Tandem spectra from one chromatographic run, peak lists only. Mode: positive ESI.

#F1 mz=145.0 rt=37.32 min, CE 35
144.5 [999]
145.5 [23]

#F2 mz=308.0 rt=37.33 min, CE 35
237.9 [999]
279.7 [602]
233.8 [589]

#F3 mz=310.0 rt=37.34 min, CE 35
268.7 [999]
300.2 [551]
279.9 [313]
223.8 [183]
275.0 [120]
278.9 [114]

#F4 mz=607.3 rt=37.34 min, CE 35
606.9 [999]

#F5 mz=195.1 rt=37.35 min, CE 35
148.8 [999]

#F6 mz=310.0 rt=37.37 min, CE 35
291.8 [999]
292.8 [389]
289.2 [330]
300.7 [139]
263.7 [117]
281.7 [109]
278.7 [66]
294.9 [57]
282.9 [56]
251.2 [29]

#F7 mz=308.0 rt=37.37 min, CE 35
290.9 [999]
272.7 [308]
279.7 [290]
220.9 [192]
272.0 [161]
251.9 [77]
233.9 [62]

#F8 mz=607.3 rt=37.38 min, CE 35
606.8 [999]

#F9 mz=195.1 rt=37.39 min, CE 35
176.8 [999]

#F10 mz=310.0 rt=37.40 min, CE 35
291.7 [999]
281.8 [211]
282.8 [194]
267.8 [142]
182.1 [72]

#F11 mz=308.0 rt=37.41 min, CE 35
282.0 [999]
262.0 [690]
260.0 [428]

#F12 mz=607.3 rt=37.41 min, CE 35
606.9 [999]

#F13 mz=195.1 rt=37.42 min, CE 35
176.8 [999]

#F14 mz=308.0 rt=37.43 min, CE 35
284.2 [999]
291.1 [798]
234.9 [490]
266.3 [464]

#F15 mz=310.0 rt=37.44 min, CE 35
297.8 [999]
252.0 [767]
283.8 [592]
155.8 [553]
247.1 [334]
292.7 [218]
289.3 [189]
207.2 [162]

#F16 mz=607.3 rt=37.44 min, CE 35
606.9 [999]

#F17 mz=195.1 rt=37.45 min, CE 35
176.9 [999]

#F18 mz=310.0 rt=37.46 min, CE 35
292.9 [999]
288.8 [736]
282.9 [338]
263.3 [262]
281.7 [244]
108.8 [187]

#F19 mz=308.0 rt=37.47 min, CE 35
290.7 [999]
286.9 [236]
156.2 [143]
266.9 [122]
244.8 [84]
287.7 [75]

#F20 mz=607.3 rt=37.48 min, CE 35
606.9 [999]

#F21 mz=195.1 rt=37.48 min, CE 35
194.6 [999]

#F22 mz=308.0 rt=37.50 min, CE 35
289.8 [999]
272.9 [775]
298.4 [560]
271.8 [413]
248.8 [282]
300.1 [216]
244.1 [172]
181.8 [171]

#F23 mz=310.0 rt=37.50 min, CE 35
263.8 [999]
292.8 [842]
300.9 [716]
251.8 [261]
250.9 [164]

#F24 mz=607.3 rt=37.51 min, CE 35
606.8 [999]

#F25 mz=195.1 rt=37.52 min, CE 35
176.9 [999]

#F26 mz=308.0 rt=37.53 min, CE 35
290.7 [999]
289.7 [812]
245.7 [105]

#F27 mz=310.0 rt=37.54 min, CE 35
291.7 [999]
250.1 [364]
293.3 [192]
308.1 [143]
263.3 [129]
198.9 [122]
280.7 [108]
281.8 [57]

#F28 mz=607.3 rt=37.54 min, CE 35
606.9 [999]

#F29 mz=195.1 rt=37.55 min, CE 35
194.6 [999]

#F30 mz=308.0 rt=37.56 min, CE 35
290.9 [999]
289.9 [821]
287.1 [474]
272.3 [184]
281.8 [114]
297.3 [92]
140.8 [50]
248.8 [45]

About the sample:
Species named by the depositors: Solanum lycopersicum
Mass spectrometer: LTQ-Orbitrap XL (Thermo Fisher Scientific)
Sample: cultivar: Micro-Tom; dev stage: stage 3 fruit; ecotype: Micro-Tom
Data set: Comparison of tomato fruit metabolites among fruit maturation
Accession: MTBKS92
